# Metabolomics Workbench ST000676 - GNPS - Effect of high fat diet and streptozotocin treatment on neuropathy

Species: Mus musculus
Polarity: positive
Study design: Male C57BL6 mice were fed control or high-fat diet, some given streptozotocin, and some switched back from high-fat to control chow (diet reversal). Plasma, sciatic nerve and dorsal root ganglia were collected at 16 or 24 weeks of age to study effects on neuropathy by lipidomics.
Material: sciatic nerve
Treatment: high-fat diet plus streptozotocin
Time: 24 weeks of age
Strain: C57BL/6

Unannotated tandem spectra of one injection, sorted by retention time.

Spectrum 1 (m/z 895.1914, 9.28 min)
strong (>30%): 711.6257 835.6167
medium (5-30%): 146.9815 689.6423 712.6295 836.6167 859.7659 895.1932
weak (<5%): 690.6487 891.8399

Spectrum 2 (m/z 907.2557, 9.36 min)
strong (>30%): 907.2563
medium (5-30%): 355.0668 429.0904 603.5322 871.7607 871.7894 894.7048 898.7499
weak (<5%): 281.0552 356.0618 429.0746 430.0851 848.6928 898.7160

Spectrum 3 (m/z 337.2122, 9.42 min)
strong (>30%): 59.0635 337.2126
weak (<5%): 279.0910

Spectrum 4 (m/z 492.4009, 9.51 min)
strong (>30%): 102.1288
medium (5-30%): 60.0840 149.0238 475.2791
weak (<5%): 57.0756 321.2197 338.3382 369.0190 391.2778 418.4115 462.8254 475.4645

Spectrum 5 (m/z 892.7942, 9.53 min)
strong (>30%): 575.5034 603.5350 857.7580 892.7860
medium (5-30%): 577.5178 592.4976 593.5083 601.5178 618.5155 619.5246 875.7641
weak (<5%): 573.4893 579.5309 605.5459

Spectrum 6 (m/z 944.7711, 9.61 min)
strong (>30%): 886.7260
medium (5-30%): 184.0739 909.7883
weak (<5%): 599.5031 601.5193 602.5226 603.5302 627.5323 629.5464 644.5333 645.5372 647.5505 761.6484 927.7871

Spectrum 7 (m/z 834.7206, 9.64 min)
strong (>30%): 575.4993 577.5176 603.5314
medium (5-30%): 88.1125 561.4512 817.6873
weak (<5%): 184.0734 523.4689 535.4366 549.4841 832.1000

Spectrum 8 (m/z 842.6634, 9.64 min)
strong (>30%): 545.4532 547.4693 571.4689 573.4857 574.4885 575.4928 599.5003 601.5068 825.6915
medium (5-30%): 184.0730 543.4366 544.4423 570.4582 807.6783

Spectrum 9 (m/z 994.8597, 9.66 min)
strong (>30%): 976.8577 994.8519
medium (5-30%): 264.2695 548.5440 576.5776
weak (<5%): 401.2855 530.5351 558.5583 566.5507 594.6146 604.5872 604.6208 821.6746 909.7294

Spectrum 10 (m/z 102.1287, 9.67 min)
strong (>30%): 60.0470 102.1271
medium (5-30%): 58.0679 60.0830
weak (<5%): 53.0064 57.0716 61.0688 74.0991 84.0817

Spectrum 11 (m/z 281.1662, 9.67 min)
strong (>30%): 149.0232 150.0266 151.0285
medium (5-30%): 206.0885 207.0905 281.1660
weak (<5%): 65.0410 93.0343 94.0376 121.0299 122.0344 123.0345 205.0819

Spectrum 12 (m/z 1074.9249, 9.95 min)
strong (>30%): 1056.9109 1074.9186
medium (5-30%): 612.6041 630.6152
weak (<5%): 262.2504 264.2671 427.3029 614.6187 628.5993 632.6282 648.6251

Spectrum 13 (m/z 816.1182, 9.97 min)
strong (>30%): 184.0736
weak (<5%): 124.9988 185.0764 186.0754 516.5028 549.4902 797.6947 798.6811

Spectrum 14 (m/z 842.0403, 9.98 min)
strong (>30%): 184.0717 545.4664
medium (5-30%): 422.4359 423.4404 543.4543 549.4888 571.4745 573.4830 575.4948 577.5317 597.4816 599.4988 687.6372 823.7518

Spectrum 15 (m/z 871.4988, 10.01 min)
strong (>30%): 573.4838 574.4874 575.4998 599.4996 600.5034 854.7267
medium (5-30%): 571.4702 572.4733 576.5034 597.4863 598.4904 602.5179 836.7196 853.7253

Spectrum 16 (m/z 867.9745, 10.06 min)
strong (>30%): 523.4720 595.4694
medium (5-30%): 88.1115 184.0717 311.2421 578.5252 579.5189 599.5175 600.5183 601.4891 623.4985 623.5259 683.6086 851.7139

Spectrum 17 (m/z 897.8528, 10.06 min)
strong (>30%): 597.4843 598.4878 599.4987 600.5025 601.5164 602.5173 880.7405
medium (5-30%): 261.2210 263.2364 337.2730 574.4901 626.5208 862.7327 894.9059

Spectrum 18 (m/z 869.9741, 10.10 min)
strong (>30%): 549.4820 571.4730 573.4871 575.5024 597.4857 599.5000 601.5181 853.7224
medium (5-30%): 184.0739 261.2195 523.4684 524.4734 547.4697 603.5360

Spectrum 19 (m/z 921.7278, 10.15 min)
strong (>30%): 575.5024 576.5056 648.5008 904.7438
medium (5-30%): 311.2375 578.5226 600.5061 622.4872 623.4990 624.5031 647.4980
weak (<5%): 312.2410 599.5014 650.5136

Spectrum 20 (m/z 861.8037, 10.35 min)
strong (>30%): 561.4845 562.4880 563.5013 564.5062 575.5005 576.5051 587.5010 588.5062 590.5206 602.5204 844.7400
medium (5-30%): 574.4871 601.5185 604.5342

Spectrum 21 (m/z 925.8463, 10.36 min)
strong (>30%): 578.5210 602.5218 603.5331 604.5363 625.5180 626.5212 628.5362 652.5370 908.7756
medium (5-30%): 575.5012 576.5056 577.5178 601.5172 651.5328

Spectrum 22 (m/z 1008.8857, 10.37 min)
strong (>30%): 1008.8763
medium (5-30%): 102.1275
weak (<5%): 100.1155 177.1364 575.5059

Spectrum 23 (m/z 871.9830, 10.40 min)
strong (>30%): 184.0728 575.4979
medium (5-30%): 551.4984 573.4840 574.4763 574.5081 577.5233 597.4799 599.5018 600.5095 600.5346 601.5311 853.7286 854.7143

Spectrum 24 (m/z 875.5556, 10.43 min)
strong (>30%): 575.4993 576.5027 577.5145 578.5178 601.5150 602.5188 604.5332 858.7584
medium (5-30%): 263.2363 265.2523 574.4894 603.5323 840.7492 872.9915

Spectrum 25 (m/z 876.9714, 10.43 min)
strong (>30%): 575.5010 576.5041 577.5081 578.5191 579.5225 601.5172 602.5198 603.5229 859.7628
medium (5-30%): 263.2368 604.5359 605.5391 841.7541 873.9882

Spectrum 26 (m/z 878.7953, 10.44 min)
strong (>30%): 878.7969
medium (5-30%): 576.5047 577.5075 578.5139 579.5181 580.5248 581.5294 603.5247 604.5268 605.5308
weak (<5%): 602.5206 606.5472 607.5443 861.7712

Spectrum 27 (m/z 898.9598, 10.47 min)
strong (>30%): 599.5023 601.5180 881.7571
medium (5-30%): 551.5031 577.5183 603.5318 625.5187
weak (<5%): 263.2365 313.2650 339.2916 575.4993 597.4862 627.5324 863.7458

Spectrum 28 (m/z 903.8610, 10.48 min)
strong (>30%): 601.5139 602.5195 603.5243 604.5297 605.5390 606.5422 886.7831
medium (5-30%): 600.5047 629.5391 630.5444 868.7701 900.9214
weak (<5%): 578.5162 885.7763

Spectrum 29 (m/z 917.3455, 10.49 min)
strong (>30%): 612.8846 613.8896 917.3446
weak (<5%): 59.0635 601.5127 602.5247 603.5270 611.8777 614.8920 616.5346 617.5406 618.5535 619.5544 905.7531

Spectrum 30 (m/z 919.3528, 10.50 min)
strong (>30%): 613.8915 614.8937 919.3533
weak (<5%): 88.1132 612.8859 615.8932

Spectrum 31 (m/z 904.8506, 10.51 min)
strong (>30%): 603.5296 604.5349 605.5382
medium (5-30%): 602.5175 606.5457 607.5479 887.7878
weak (<5%): 265.2515 266.2557 601.5102 630.5497 631.5510 869.7761 901.9315

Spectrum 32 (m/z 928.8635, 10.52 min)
strong (>30%): 603.5292 604.5374 605.5401 627.5327 628.5369 629.5421 630.5537 631.5569 911.7953
medium (5-30%): 578.5217 601.5139 602.5216 655.5566 893.7834

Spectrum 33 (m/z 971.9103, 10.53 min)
strong (>30%): 88.1133
medium (5-30%): 89.1169

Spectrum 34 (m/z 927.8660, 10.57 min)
strong (>30%): 578.5201 603.5325 604.5362 605.5478 606.5519 626.5188 627.5331 628.5376 654.5494 910.7933
medium (5-30%): 577.5165 625.5155 630.5515 653.5469

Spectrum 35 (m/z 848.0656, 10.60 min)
strong (>30%): 549.4917 575.4938 576.5020
medium (5-30%): 184.0712 547.4905 548.4828 550.5052 551.5099 573.4871 574.4976 576.5281 577.5243 602.5266 662.6037

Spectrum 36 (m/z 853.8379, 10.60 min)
strong (>30%): 553.5097 554.5092 578.5210 579.5246 580.5286
medium (5-30%): 551.5005 552.5040 577.5122
weak (<5%): 581.5387 836.7667

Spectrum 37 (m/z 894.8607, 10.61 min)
strong (>30%): 881.7570 894.8644
medium (5-30%): 88.1114 184.0730 551.4861 552.5100 577.5027 578.5272 599.4992 709.6100 711.6170 834.7485 835.5809 835.6099

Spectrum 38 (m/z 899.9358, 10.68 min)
strong (>30%): 599.5027 600.5049 601.5165 602.5209 882.7565
medium (5-30%): 578.5234 603.5345 604.5396 864.7548
weak (<5%): 184.0727 339.2901 577.5173 626.5203

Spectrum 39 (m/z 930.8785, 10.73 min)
strong (>30%): 603.5293 605.5416 629.5427 630.5515 631.5585 633.5720 913.8103
medium (5-30%): 601.5114 602.5200 604.5366 606.5521 607.5541 628.5358 632.5679

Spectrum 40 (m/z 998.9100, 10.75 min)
strong (>30%): 998.9033
medium (5-30%): 88.1128
weak (<5%): 603.5194 603.5413 897.7606

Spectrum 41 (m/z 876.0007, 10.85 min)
strong (>30%): 575.5002 576.5043 577.5145 578.5203 601.5173 602.5193
medium (5-30%): 603.5318 604.5315 690.6467 858.7555
weak (<5%): 184.0721 263.2342 574.4858 840.7526

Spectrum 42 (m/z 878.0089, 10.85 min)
strong (>30%): 577.5159 578.5201 603.5330 604.5366
medium (5-30%): 576.5046 579.5314 580.5324 605.5451
weak (<5%): 265.2509 575.5005 606.5519 860.7770 874.9827

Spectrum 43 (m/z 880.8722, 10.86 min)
strong (>30%): 578.5197 579.5247 580.5356 581.5389 606.5513 607.5547
medium (5-30%): 577.5169 605.5486
weak (<5%): 265.2513 552.5045 553.5085 608.5694 863.7903 878.0104

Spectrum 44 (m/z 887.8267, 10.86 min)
strong (>30%): 603.5294 605.5469
medium (5-30%): 590.5534 607.5569 869.7960
weak (<5%): 184.0708 341.3022 538.5348 588.5231 589.5556 601.5181 602.5195 631.5640 870.7857

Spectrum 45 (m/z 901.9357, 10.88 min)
strong (>30%): 601.5181 602.5215 603.5329 604.5372
medium (5-30%): 884.7783
weak (<5%): 184.0733 263.2366 265.2529 339.2892 340.2952 599.5025 600.5069 628.5422 866.7580

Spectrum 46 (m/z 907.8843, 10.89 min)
strong (>30%): 604.5371 605.5413 606.5475 607.5555 608.5590
medium (5-30%): 603.5322 609.5715 610.5710 633.5703 634.5762 890.8140
weak (<5%): 578.5172 579.5213 904.9408

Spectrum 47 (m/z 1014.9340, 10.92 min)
strong (>30%): 1014.9335
medium (5-30%): 102.1285
weak (<5%): 88.1142 102.0950 603.5468 606.5500 667.6102 871.7620 872.7928 913.7903 932.7822 956.7996 1011.6942

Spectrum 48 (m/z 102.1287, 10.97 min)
strong (>30%): 60.0472 60.0837 102.1281
medium (5-30%): 58.0672 74.0978
weak (<5%): 57.0731 61.0662 72.0824 84.0832

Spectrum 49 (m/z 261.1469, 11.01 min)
strong (>30%): 98.9747 201.0711
medium (5-30%): 99.9779 141.0097 243.1442

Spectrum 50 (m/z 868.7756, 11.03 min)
strong (>30%): 580.5339 581.5404
medium (5-30%): 184.0730 571.4710 579.5333
weak (<5%): 547.4796 567.5381 573.4752 597.4813 683.6114 685.5970 810.5898 866.0227

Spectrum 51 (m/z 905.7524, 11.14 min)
strong (>30%): 603.5327 604.5370 605.5474 606.5511
medium (5-30%): 578.5198 623.5003 632.5696 888.8048 902.9001
weak (<5%): 577.5176 607.5618 608.5656 625.5153 631.5665

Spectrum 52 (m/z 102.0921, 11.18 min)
strong (>30%): 60.0468 60.0836
medium (5-30%): 58.0685 74.0979 102.0900
weak (<5%): 53.0067 57.0729 61.0678 72.0805 72.0858 84.0830

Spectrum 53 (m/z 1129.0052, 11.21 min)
strong (>30%): 855.7361 1129.0035
medium (5-30%): 573.4829 575.4995 577.5188 829.7282
weak (<5%): 551.5017 599.5078 601.5159 603.5375 831.7483 857.7510 1111.9849 1112.0172

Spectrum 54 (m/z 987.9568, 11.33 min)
strong (>30%): 603.5334 604.5375 687.6260 688.6318
medium (5-30%): 601.5158 602.5201 685.6129 686.6149 689.6401 690.6460 905.7598 970.8881
weak (<5%): 660.6011 714.6493

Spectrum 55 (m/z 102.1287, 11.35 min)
strong (>30%): 60.0469 60.0836 102.1276
medium (5-30%): 58.0676 74.0984
weak (<5%): 53.0047 57.0737 61.0678 72.0818 84.0820

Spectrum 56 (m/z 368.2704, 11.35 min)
strong (>30%): 88.1126 89.1151 368.2679
medium (5-30%): 90.1190
weak (<5%): 90.1104 102.1289 199.9666 323.3294 333.2790

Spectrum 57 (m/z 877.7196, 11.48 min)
strong (>30%): 577.5168 578.5208 603.5321 604.5370
medium (5-30%): 576.5027 580.5350 860.7722
weak (<5%): 575.5018 579.5247 605.5386 606.5499

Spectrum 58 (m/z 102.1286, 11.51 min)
strong (>30%): 60.0471 102.1276
medium (5-30%): 58.0673 60.0836 74.0975
weak (<5%): 57.0718 59.9008 72.0831

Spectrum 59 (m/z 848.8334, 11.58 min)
strong (>30%): 549.4866 575.5023 577.5178
medium (5-30%): 551.5016 603.5358
weak (<5%): 263.2354 313.2737 549.5610 550.4958 574.4899 576.5067 663.6161 831.7407 846.0620

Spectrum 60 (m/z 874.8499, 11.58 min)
strong (>30%): 575.5017 577.5172 601.5174
medium (5-30%): 603.5333 689.6408 857.7565
weak (<5%): 184.0725 263.2365 573.4837 574.4886 576.5065 602.5217 839.7482 871.9913
